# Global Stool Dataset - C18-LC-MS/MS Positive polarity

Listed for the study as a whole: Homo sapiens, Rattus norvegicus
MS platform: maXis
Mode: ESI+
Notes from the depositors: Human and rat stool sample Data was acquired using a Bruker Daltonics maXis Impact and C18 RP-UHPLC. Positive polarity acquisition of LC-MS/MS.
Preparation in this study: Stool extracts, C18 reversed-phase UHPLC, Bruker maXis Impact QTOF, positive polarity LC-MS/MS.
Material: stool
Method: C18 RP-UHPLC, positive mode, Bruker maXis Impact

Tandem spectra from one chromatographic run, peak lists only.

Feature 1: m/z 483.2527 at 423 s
strong (>30%): 162.113
medium (5-30%): 424.178 163.115
weak (<5%): 425.181 340.158 322.147 103.039

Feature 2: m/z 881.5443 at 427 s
strong (>30%): 373.274 357.278 355.263
medium (5-30%): 375.281 374.276 358.282 356.266
weak (<5%): 391.285 339.266 337.253 319.240 245.153

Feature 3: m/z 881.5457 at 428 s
strong (>30%): 373.274 357.277 355.263
medium (5-30%): 391.283 374.276 358.282 356.266 339.268
weak (<5%): 375.283 371.255 359.284 340.267 337.251 245.154

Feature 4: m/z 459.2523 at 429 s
strong (>30%): 162.112
medium (5-30%): 400.178 298.147 163.115
weak (<5%): 401.179 316.158 256.134 252.142 103.038

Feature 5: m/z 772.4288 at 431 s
strong (>30%): 482.265 358.186 357.181 303.170 180.101
medium (5-30%): 648.348 647.342 483.268 359.190 345.181 304.172 181.106
weak (<5%): 649.348 484.277 360.197 358.279 357.280 346.226 346.184 305.178 124.074

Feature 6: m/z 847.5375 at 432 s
strong (>30%): 358.282 357.279
medium (5-30%): 339.266 321.257 215.178
weak (<5%): 592.318 377.218 375.287 375.216 371.209 370.209 359.286 355.264 340.271 303.170 291.166 275.199 263.201 257.225 247.164 243.209 229.194 221.152 209.155 189.166 181.121 180.103 175.149 161.133 133.105

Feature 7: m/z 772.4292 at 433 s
strong (>30%): 482.265 358.186 357.182 303.171 180.102
medium (5-30%): 648.347 647.345 483.267 345.181 304.173 181.105 124.075
weak (<5%): 484.271 359.193

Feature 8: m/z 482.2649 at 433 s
strong (>30%): 358.190 357.180 162.113 123.055
medium (5-30%): 426.198 413.306 411.280 359.190 347.228 331.206 302.212 301.162 287.090 286.220 281.166 255.179 239.169 225.174 215.146 203.113 197.123 197.102 192.104 191.107 180.100 166.086 159.121 157.103 151.077 149.095 145.102 141.066 134.101 130.064 124.058 107.083

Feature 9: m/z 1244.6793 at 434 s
strong (>30%): 482.265 303.170
medium (5-30%): 773.431 772.430 648.347 647.344 483.269 358.186 357.180 304.173 180.102
weak (<5%): 484.271 359.186 345.178 181.106

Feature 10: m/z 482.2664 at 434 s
strong (>30%): 357.180
medium (5-30%): 480.336 424.188 383.336 359.186 358.185 343.164 330.201 326.122 301.197 299.135 287.234 278.152 258.128 253.189 227.141 207.076 203.076 192.107 191.144 187.147 183.107 180.104 177.060 173.136 166.084 162.112 161.096 159.117 149.130 146.058 145.102 123.055 119.086 110.072 109.102

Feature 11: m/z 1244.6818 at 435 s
strong (>30%): 483.268 482.266 303.170
medium (5-30%): 773.437 772.432 648.348 647.345 484.271 358.187 357.182 345.184 304.175 181.106 180.102
weak (<5%): 774.442 649.359 594.343 591.310 485.265 470.266 468.251 359.185 357.275

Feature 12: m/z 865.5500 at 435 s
strong (>30%): 357.279
medium (5-30%): 359.283 358.283 339.267
weak (<5%): 399.321 397.271 375.291 373.277 357.331 355.262 321.258 303.171 275.203 263.197 261.181 247.167 235.172 221.154 215.177 201.162 195.136 189.164 181.121 180.103 175.147 163.145 161.131 147.117 135.116

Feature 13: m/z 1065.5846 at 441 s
strong (>30%): 303.172
medium (5-30%): 594.336 593.335 469.252 468.250 304.174 180.102
weak (<5%): 595.345 591.322 305.180 301.156

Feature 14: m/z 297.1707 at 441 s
strong (>30%): 180.102 166.087 154.075 131.074
medium (5-30%): 285.159 271.144 225.139 211.123 181.105 179.095 167.089 165.077 164.070 140.078 138.092 136.077 132.081 126.091 125.083 124.072 121.088 120.081 110.060 107.073 106.065
weak (<5%): 286.166 283.143 272.152 270.140 172.088 168.101 155.083 150.091 134.098 123.056 117.058

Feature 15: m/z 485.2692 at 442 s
strong (>30%): 162.113
medium (5-30%): 426.196 324.164 163.115
weak (<5%): 427.200 342.175 241.131 180.100 177.164 133.101 103.040 102.092

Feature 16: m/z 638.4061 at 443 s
strong (>30%): 152.071 134.061
medium (5-30%): 638.402 635.402 619.376 579.271 564.396 515.221 492.238 433.316 432.185 422.206 375.312 374.307 366.137 345.140 343.167 315.139 307.237 303.168 301.153 291.136 266.174 222.157 220.139 205.158 187.148 181.109 180.100 177.090 166.085 153.074 147.113 135.064 124.075 116.050

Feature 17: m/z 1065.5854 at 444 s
strong (>30%): 303.172
medium (5-30%): 594.338 593.335 468.251 304.174 180.102
weak (<5%): 595.347 469.255 305.178

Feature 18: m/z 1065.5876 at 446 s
strong (>30%): 303.172
medium (5-30%): 594.338 593.337 468.251 304.175 180.103
weak (<5%): 595.343 469.253 305.180 181.106

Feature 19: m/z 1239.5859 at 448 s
strong (>30%): 648.258 647.255
medium (5-30%): 649.262 646.259 645.262 522.170 303.169
weak (<5%): 1239.586 651.254 650.264 593.335 591.323 523.174 510.163 397.094 304.174 180.099

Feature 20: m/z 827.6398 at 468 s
strong (>30%): 391.286 374.277 373.275 355.264 309.258
medium (5-30%): 417.337 399.325 393.291 392.289 381.316 357.278 356.268 338.256 337.253 310.262
weak (<5%): 436.344 435.343 419.253 418.340 382.322 375.284 358.280 339.265 327.271 319.242 311.267 303.169 259.168 255.212 247.173 245.154 215.180 213.164 149.136 145.102

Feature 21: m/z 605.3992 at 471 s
strong (>30%): 410.762 410.258 401.754 401.253 392.749 392.248 355.264 309.257
medium (5-30%): 605.398 465.253 464.217 448.244 447.243 430.232 429.231 411.261 411.219 402.757 402.257 393.249 391.283 374.278 373.276 357.277 356.268 337.252 319.240 310.260 303.170 301.156 299.138 215.179 203.181 180.102 147.118 145.103

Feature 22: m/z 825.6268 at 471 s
strong (>30%): 391.285 373.275 355.265 309.259
medium (5-30%): 417.337 399.326 392.289 381.315 374.278 357.277 356.267 337.253 310.262
weak (<5%): 819.506 605.896 605.397 418.339 410.259 393.291 375.281 338.258 327.270 319.241 245.154 145.102

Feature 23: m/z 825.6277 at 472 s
strong (>30%): 391.286 374.278 373.275 355.265 309.259
medium (5-30%): 417.338 399.326 392.288 381.316 357.280 356.267 337.254 310.262
weak (<5%): 606.402 605.900 605.398 418.341 410.763 410.261 401.254 400.330 382.321 375.283 338.258 327.268 319.244 261.184 259.169 245.155 215.180 163.148 149.134 145.102 121.102

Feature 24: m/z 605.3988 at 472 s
strong (>30%): 447.240 410.259 401.754 401.254 392.248 355.262 309.258
medium (5-30%): 465.254 464.219 448.248 429.230 411.265 411.223 410.758 402.756 402.256 393.252 392.751 374.280 373.272 357.276 356.268 337.250 317.151 310.261 303.171 301.152 299.140 297.128 289.157 275.198 215.181 181.104 180.103 166.086 124.078

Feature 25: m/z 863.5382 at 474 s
strong (>30%): 471.309 413.268 391.285 373.275 355.265 309.259
medium (5-30%): 473.326 472.312 469.296 414.273 393.290 392.288 374.278 371.253 358.284 357.280 356.268 337.253 310.261
weak (<5%): 474.329 474.300 469.341 417.336 415.275 411.254 399.326 338.259 327.271 321.255 303.178 275.199 259.171 255.206 255.177 149.131 145.101

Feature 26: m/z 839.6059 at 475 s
strong (>30%): 391.285 373.275 371.259 355.265 309.259
medium (5-30%): 449.288 431.317 415.321 413.306 397.311 396.299 395.296 392.288 389.269 374.278 372.263 356.268 353.247 337.254 325.251 310.262
weak (<5%): 447.273 432.317 414.310 390.273 377.284 357.275 338.256 327.269 326.257 313.217 311.260 287.205 215.180 213.166 145.102

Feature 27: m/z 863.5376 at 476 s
strong (>30%): 472.314 471.309 413.267 411.252 391.286 373.274 371.259 357.279 355.265
medium (5-30%): 474.329 473.320 415.273 414.270 412.256 392.286 390.271 389.269 374.280 372.263 358.282 356.268 353.248 337.254 335.235 325.252 309.257
weak (<5%): 475.306 474.291 469.302 375.286 339.266 338.256 327.265 326.255 310.262 219.172

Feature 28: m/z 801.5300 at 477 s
strong (>30%): 413.267 412.256 411.253
medium (5-30%): 414.271

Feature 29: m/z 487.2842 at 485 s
strong (>30%): 162.113
medium (5-30%): 470.343 469.347 428.212 344.185 223.192 199.149 189.127 179.108 177.130 169.049 163.115 135.079 121.106 103.039 100.074
weak (<5%): 429.215 374.318 327.176 326.181 324.168 281.176 249.186 239.167 229.158 205.163 203.104 201.164 191.140 164.118 149.094 148.129 145.099 135.116 132.101 109.104

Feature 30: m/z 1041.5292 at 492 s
strong (>30%): 586.275 585.272 345.145 253.134
medium (5-30%): 587.280 346.149 254.139 241.135
weak (<5%): 586.381 585.375 347.152 333.144 253.176 236.106 225.100

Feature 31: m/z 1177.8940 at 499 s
strong (>30%): 375.293 358.286 357.285
medium (5-30%): 787.604 786.603 785.601 767.587 393.302 376.295 359.288 357.902 339.271
weak (<5%): 768.590 377.298 340.274 321.259 243.212 215.180 195.139

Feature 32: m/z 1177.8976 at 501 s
strong (>30%): 786.604 785.599 376.295 375.294 358.287 357.286 339.271
medium (5-30%): 787.604 768.590 767.587 393.302 359.288 357.906 340.274 321.260 243.212 215.181 195.139
weak (<5%): 769.592 749.574 394.305 377.298 357.857 229.196 221.155 203.180 189.165 175.149 135.117

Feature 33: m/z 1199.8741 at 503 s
strong (>30%): 415.284
medium (5-30%): 808.582 807.578 433.294 416.287 413.268
weak (<5%): 434.298 417.290 414.273

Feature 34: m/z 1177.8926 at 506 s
strong (>30%): 358.285 357.284
medium (5-30%): 786.601 785.598 376.295 375.292 359.287 339.271
weak (<5%): 767.586 393.302 373.275 357.900 355.264 340.273

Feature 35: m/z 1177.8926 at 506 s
strong (>30%): 358.285 357.283
medium (5-30%): 786.600 785.598 376.295 375.292 359.287 339.270
weak (<5%): 787.603 767.585 393.302 373.276 340.274

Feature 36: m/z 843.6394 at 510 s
strong (>30%): 415.323 397.313
medium (5-30%): 416.326 399.320 398.316 357.280 355.265
weak (<5%): 417.329 413.307 395.295 393.262 379.302 373.274 358.286 303.234 289.217 287.204 241.197 215.179

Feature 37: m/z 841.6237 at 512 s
strong (>30%): 415.323 398.315 397.312
medium (5-30%): 416.326 413.306 393.262 355.264
weak (<5%): 473.322 449.285 417.330 414.312 399.317 395.295 379.303 373.277 357.282 337.254 289.215 287.201 241.194 227.181 213.166

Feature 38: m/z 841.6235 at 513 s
strong (>30%): 415.322 398.314 397.312 393.261
medium (5-30%): 473.328 472.313 471.311 468.376 450.289 449.292 416.325 414.307 413.304 399.314 395.299 394.262 379.298 303.170 215.181 180.099
weak (<5%): 452.372 398.369 396.293 389.224 389.132 373.272 357.277 345.168 339.203 287.202 256.222 255.212 253.194 145.101 133.105 121.100

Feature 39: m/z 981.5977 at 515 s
strong (>30%): 692.441 691.435 689.418 567.353 566.350 548.339
medium (5-30%): 857.522 856.510 693.440 690.427 673.428 592.321 591.320 568.359 565.341 564.334 549.342 546.326 343.165
weak (<5%): 858.517 854.496 839.502 838.507 732.427 731.434 713.423 674.430 672.403 569.377 550.348 511.330 510.308 397.309 393.267 348.132 180.107

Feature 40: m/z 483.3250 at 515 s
strong (>30%): 483.324
medium (5-30%): 468.318 466.314 465.314 441.309 421.325 301.221 299.261 239.148 221.117 205.124 203.074 201.160 197.130 177.125 166.088 165.088 160.118 151.089 145.099 133.102 121.063 109.100
weak (<5%): 423.310 335.239 303.235 256.212 255.213 236.157 191.106 159.114 143.091 139.119 125.047 120.098 117.071
